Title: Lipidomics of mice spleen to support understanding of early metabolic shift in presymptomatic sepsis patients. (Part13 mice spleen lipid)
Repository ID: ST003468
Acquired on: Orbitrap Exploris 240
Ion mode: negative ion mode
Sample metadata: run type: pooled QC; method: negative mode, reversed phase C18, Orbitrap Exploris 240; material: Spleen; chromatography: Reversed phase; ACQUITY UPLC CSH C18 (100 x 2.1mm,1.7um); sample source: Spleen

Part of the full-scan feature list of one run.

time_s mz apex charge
296 857.131 1.6e6 -
296 653.088 1.6e6 1
296 717.105 1.3e6 1
296 935.068 1.1e6 1
296 790.050 7.2e5 -
296 203.074 5.6e5 -
296 703.091 5.6e5 -
296 672.025 4.6e5 -
296 815.141 3.8e5 1
296 932.063 3.5e5 -
296 919.165 3.4e5 1
297 924.037 2.8e6 1
297 849.111 1.8e6 1
297 581.049 1.6e6 1
297 806.134 1.3e6 -
297 877.113 1.3e6 1
297 807.136 1.2e6 1
297 934.067 1.1e6 -
297 787.148 7.8e5 1
297 871.007 5.9e5 1
297 242.943 5.3e5 -
297 879.040 5.0e5 -
297 729.085 4.5e5 -
297 948.118 3.9e5 -
297 599.060 3.7e5 -
297 976.018 3.6e5 -
297 872.065 3.5e5 -
297 805.114 3.0e5 -
298 858.131 1.5e6 1
298 903.979 1.1e6 1
298 845.532 9.2e5 1
298 938.092 8.3e5 1
298 870.008 5.4e5 -
298 974.020 5.0e5 -
298 730.085 4.5e5 -
298 930.058 4.4e5 -
298 881.035 3.8e5 -
298 949.120 3.7e5 -
298 905.978 1.3e6 1
298 819.145 6.3e5 -
298 869.007 4.8e5 -
299 699.185 1.2e6 1
299 655.065 5.7e5 1
299 910.023 3.8e5 1
300 908.024 3.2e5 1
301 794.170 5.8e5 -
302 793.170 6.6e5 -
302 920.030 6.3e5 -
303 858.086 6.6e5 1
303 579.070 5.8e5 1
304 848.057 9.1e5 1
304 829.134 5.3e5 -
304 830.134 4.5e5 1
306 1007.148 3.8e5 1
306 249.978 5.6e5 -
306 235.926 5.2e5 -
306 939.161 3.9e5 1
307 893.155 1.4e6 1
307 929.968 5.9e5 1
307 839.082 5.1e5 1
307 927.970 4.7e5 1
307 937.999 4.0e5 1
307 922.080 4.0e5 1
308 917.098 5.5e5 1
308 989.099 3.6e5 1
308 221.842 3.0e5 -
308 803.105 3.3e6 1
308 849.110 2.2e6 1
308 817.157 2.0e6 1
308 999.130 1.7e6 1
308 727.111 1.0e6 -
308 820.150 6.6e5 1
308 991.097 4.8e5 1
308 1067.114 4.7e5 1
308 1079.985 3.4e5 1
308 863.072 3.3e5 1
308 731.066 3.0e5 -
309 745.117 1.7e6 1
309 728.108 1.5e6 1
309 821.533 1.3e6 1
309 669.121 9.0e5 1
309 789.076 8.3e5 -
309 655.064 7.0e5 1
309 778.044 5.5e5 1
309 766.034 5.0e5 -
309 748.115 4.6e5 1
309 765.037 3.8e5 -
309 769.146 1.0e6 1
309 790.075 1.0e6 1
309 689.156 6.6e5 1
309 325.184 5.5e5 -
309 716.174 3.8e5 1
309 699.184 3.2e5 1
309 782.040 3.0e5 1
310 653.180 1.4e6 1
310 798.101 5.7e5 1
310 767.172 4.0e5 1
311 795.518 2.1e6 1
311 461.116 1.6e6 1
311 788.074 1.2e6 -
311 667.135 1.1e6 1
311 579.161 9.3e5 1
311 747.114 9.1e5 -
311 764.037 7.5e5 -
311 371.066 7.4e5 1
311 623.168 4.5e5 1
311 774.065 4.3e5 1
311 445.085 4.1e5 -
311 949.163 3.4e5 1
311 708.021 1.4e6 1
311 738.135 1.4e6 1
311 914.009 1.1e6 1
311 924.053 9.0e5 1
311 662.084 8.2e5 1
311 859.132 7.2e5 1
311 934.082 6.7e5 1
311 818.066 5.8e5 1
311 695.995 4.9e5 1
311 808.037 4.8e5 1
311 905.978 4.8e5 -
311 533.156 4.5e5 1
311 731.106 4.4e5 1
311 210.950 4.0e5 -
311 693.997 3.8e5 1
311 712.059 3.4e5 -
311 696.091 3.2e5 1
311 709.181 3.2e5 -
312 409.311 1.8e6 1
312 799.141 5.9e5 1
313 996.095 7.2e5 1
313 256.955 3.8e5 -
313 871.143 3.6e5 1
313 881.518 3.3e5 1
313 769.503 3.3e5 1
313 977.170 5.0e5 1
314 219.845 4.1e5 -
315 840.008 1.1e6 1
315 838.011 9.5e5 1
315 755.114 7.9e5 1
315 829.116 6.8e5 1
315 829.980 4.7e5 -
315 774.037 3.9e5 -
315 776.035 3.3e5 -
315 827.981 3.3e5 -
315 848.040 3.3e5 1
317 595.100 5.2e5 -
318 833.034 1.5e6 -
318 891.010 9.6e5 1
318 866.007 8.6e5 1
318 816.143 7.8e5 1
318 849.111 6.1e5 1
318 593.124 3.7e5 -
318 1015.088 3.3e5 -
319 811.128 2.5e6 1
319 930.013 4.6e5 1
319 828.152 4.0e5 1
319 902.033 3.9e5 -
319 928.011 3.7e5 1
319 780.069 3.7e5 -
319 907.974 3.6e5 -
319 835.031 1.3e6 1
319 831.112 9.7e5 -
319 802.121 8.7e5 1
319 203.074 8.2e5 -
319 864.103 7.9e5 -
319 841.031 4.1e5 -
319 717.109 3.3e5 -
320 203.087 2.1e6 -
320 815.141 1.3e6 -
320 834.038 1.0e6 -
320 827.094 5.2e5 1
320 895.008 5.1e5 -
320 201.071 4.6e5 -
320 903.034 3.7e5 -
320 227.493 3.6e5 -
320 1014.086 3.6e5 -
320 938.041 3.6e5 1
320 786.109 3.5e5 -
321 876.037 7.8e5 1
321 805.116 4.7e5 -
321 901.039 4.3e5 -
321 745.550 5.0e5 -
323 771.517 2.9e6 1
324 806.497 1.1e6 1
324 934.079 5.6e5 1
324 949.161 4.3e5 -
325 924.056 1.0e6 1
325 898.559 8.1e5 1
325 907.129 3.6e5 1
325 906.131 3.6e5 -
325 729.178 2.2e6 1
325 1439.303 1.5e6 1
325 1038.078 8.9e5 1
325 817.037 6.4e5 -
325 856.180 5.4e5 1
325 830.103 4.3e5 -
325 1429.272 3.5e5 1
325 821.069 3.4e5 -
326 1028.049 2.0e6 1
326 812.041 1.6e6 1
326 1438.302 1.0e6 -
326 655.067 9.4e5 1
326 785.180 7.3e5 1
326 1448.331 7.1e5 1
326 727.107 5.1e5 1
326 848.151 3.8e5 1
326 950.161 3.7e5 1
326 240.059 3.3e5 -
326 871.144 3.1e5 -
326 827.226 3.1e5 1
326 806.196 3.0e5 -
326 847.155 3.0e5 -
327 297.047 3.2e6 -
327 875.147 2.5e6 1
327 929.132 2.5e6 1
327 1020.018 2.3e6 1
327 956.152 2.3e6 1
327 1007.148 2.2e6 1
327 814.040 2.1e6 1
327 939.160 1.8e6 1
327 1018.020 1.5e6 1
327 371.066 1.2e6 1
327 741.213 9.6e5 1
327 224.028 5.7e5 -
327 299.043 4.6e5 -
327 445.084 3.9e5 1
327 985.049 3.8e5 1
327 953.210 3.4e5 1
327 952.140 3.4e5 -
327 983.051 3.2e5 1
327 1419.378 3.0e5 1
327 863.159 3.0e5 -
327 849.111 1.2e6 1
327 298.047 6.5e5 -
327 793.171 5.4e5 1
327 874.050 4.2e5 1
327 225.025 4.2e5 -
327 1431.272 4.0e5 1
327 872.052 3.4e5 1
327 835.166 3.2e5 1
328 846.154 3.8e5 -
328 818.030 3.1e5 -
329 882.053 6.7e5 1
330 820.069 4.3e5 -
331 810.035 4.2e5 1
331 800.141 3.5e5 -
331 801.139 3.1e5 -
332 818.069 3.5e5 1
333 895.086 7.8e5 1
333 904.114 5.9e5 -
333 832.513 5.3e5 -
334 953.122 1.6e6 1
334 671.099 1.1e6 1
334 1487.286 1.1e6 -
334 815.139 8.9e5 1
334 831.112 6.0e5 -
334 653.087 5.9e5 -
334 793.136 5.0e5 -
334 654.088 4.9e5 1
334 202.079 2.1e6 1
334 1488.286 1.8e6 1
334 902.114 9.8e5 -
334 886.053 8.0e5 1
334 891.009 7.3e5 1
334 876.038 7.1e5 1
334 901.039 5.6e5 1
334 938.043 4.6e5 1
334 925.505 3.3e5 1
334 946.017 3.0e5 1
335 833.035 9.5e5 1
335 811.127 7.7e5 1
335 928.013 5.4e5 1
335 866.008 4.7e5 1
335 798.528 4.4e5 1
335 895.010 3.6e5 1
335 802.123 3.4e5 -
336 864.108 5.7e5 -
340 885.054 6.4e5 -
340 882.059 7.7e5 -
341 1018.020 2.6e6 1
341 219.845 4.4e5 -
341 210.950 4.2e5 -
341 965.157 3.4e5 1
341 1055.996 3.2e5 1
342 1007.148 2.5e6 1
342 956.154 2.2e6 1
342 1038.078 2.1e6 1
342 929.132 1.9e6 1
342 898.152 1.5e6 1
342 849.111 1.3e6 1
342 983.051 5.3e5 1
342 1066.024 5.2e5 1
342 1055.129 5.0e5 1
342 1064.027 3.6e5 1
342 877.149 5.4e5 -
343 874.560 1.0e6 1
344 883.533 2.8e6 1
344 206.973 1.3e6 -
344 1015.086 3.5e5 1
344 833.518 3.7e5 1
344 1014.089 3.1e5 -
345 870.001 1.3e6 1
345 838.011 1.9e6 1
345 779.115 1.5e6 1
345 894.085 1.2e6 -
345 869.004 8.0e5 -
345 858.069 7.6e5 1
345 830.980 3.7e5 -
345 806.141 3.0e5 -
345 653.088 3.0e5 -
345 808.137 3.0e5 1
346 840.009 2.1e6 1
346 857.131 2.1e6 1
346 848.040 1.9e6 1
346 861.106 9.7e5 1
346 893.088 9.1e5 -
346 937.998 6.5e5 1
346 810.507 4.8e5 1
346 793.134 4.6e5 1
346 801.120 4.5e5 1
346 927.968 3.3e5 1
347 817.158 3.1e6 1
347 782.497 1.4e6 1
347 727.107 1.3e6 -
347 728.108 9.4e5 1
347 853.135 7.8e5 1
347 919.075 6.5e5 1
347 990.027 4.8e5 1
347 827.982 4.6e5 1
347 929.967 3.8e5 1
347 831.978 3.7e5 1
347 749.114 3.4e5 1
347 747.115 1.6e6 -
347 952.051 1.1e6 1
347 655.067 1.1e6 1
347 824.544 1.0e6 1
347 979.129 7.1e5 1
347 829.980 6.0e5 -
347 880.153 5.4e5 1
347 962.080 5.2e5 1
347 948.024 4.1e5 1
347 988.030 3.8e5 1
348 944.020 8.6e5 1
348 942.024 6.6e5 1
349 979.997 3.6e5 1
349 964.077 6.5e5 1
349 774.529 6.0e5 1
349 1051.057 3.8e5 1
349 1043.084 3.6e5 -
350 952.139 5.7e5 -
351 985.049 7.1e5 1
351 983.051 6.7e5 -
351 965.156 6.4e5 1
351 1043.018 3.9e5 1
351 1026.056 3.6e5 1
351 1053.133 3.1e5 1
351 956.151 3.0e6 1
351 849.111 2.4e6 1
351 876.147 1.4e6 1
351 1066.025 4.4e5 1
351 1055.129 3.9e5 1
351 731.065 3.7e5 1
351 1044.095 3.2e5 1
352 821.113 7.7e5 1
352 1064.027 3.5e5 1
352 1055.995 3.3e5 1
353 984.051 6.2e5 -
353 733.549 3.7e5 1
354 770.013 1.1e6 1
354 256.955 3.6e5 -
354 741.154 3.6e5 1
355 778.044 2.8e6 1
355 788.073 2.1e6 1
355 782.041 1.3e6 1
355 768.015 7.3e5 1
355 798.102 7.2e5 1
355 883.058 6.4e5 -
355 893.089 8.2e5 -
355 895.086 5.7e5 1
355 902.112 5.0e5 -
356 859.534 6.0e5 1
357 808.513 6.4e5 1
357 903.114 5.0e5 -
358 653.087 6.2e5 1
358 906.112 3.8e5 1
358 914.009 3.0e5 1
359 903.980 5.0e5 -
360 888.061 2.6e6 1
360 671.099 1.6e6 1
360 811.128 8.1e5 1
360 891.010 7.8e5 -
360 802.122 7.5e5 -
360 815.140 7.2e5 1
360 833.110 6.6e5 -
360 893.009 6.4e5 -
360 758.498 6.0e5 1
360 833.034 5.2e5 1
360 876.040 4.8e5 1
360 828.154 3.7e5 1
360 833.165 3.3e5 1
